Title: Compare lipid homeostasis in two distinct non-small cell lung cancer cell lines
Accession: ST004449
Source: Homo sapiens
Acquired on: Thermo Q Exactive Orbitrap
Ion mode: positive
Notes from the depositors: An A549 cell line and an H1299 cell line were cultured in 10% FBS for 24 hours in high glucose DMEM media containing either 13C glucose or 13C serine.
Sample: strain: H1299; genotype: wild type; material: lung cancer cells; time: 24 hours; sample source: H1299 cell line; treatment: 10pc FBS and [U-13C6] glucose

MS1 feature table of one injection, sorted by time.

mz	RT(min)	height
606.302	12.42	3.7e5
757.547	12.43	2.5e6
764.571	12.43	2.0e6
909.546	12.43	1.9e6
761.561	12.43	1.6e6
804.596	12.43	8.1e5
923.592	12.43	4.9e5
689.494	12.43	4.3e5
672.541	12.43	4.0e5
918.576	12.43	3.4e5
765.574	12.44	2.6e6
763.568	12.44	1.9e6
914.562	12.45	7.9e5
849.587	12.45	6.4e5
922.588	12.45	5.0e5
919.578	12.45	4.4e5
794.563	12.45	1.2e6
850.590	12.45	6.5e5
814.561	12.45	5.7e5
835.626	12.45	5.5e5
619.559	12.45	5.0e5
920.582	12.45	4.9e5
792.579	12.46	2.8e6
801.587	12.46	1.2e6
672.554	12.46	5.4e5
673.557	12.46	5.4e5
676.567	12.46	5.1e5
670.548	12.46	4.2e5
839.553	12.47	2.4e6
664.527	12.47	2.0e6
667.537	12.47	1.6e6
800.584	12.47	1.3e6
798.577	12.47	1.1e6
674.561	12.47	7.6e5
848.583	12.47	6.3e5
851.593	12.47	6.2e5
846.577	12.47	6.0e5
677.571	12.47	4.7e5
671.551	12.47	4.7e5
844.570	12.47	4.6e5
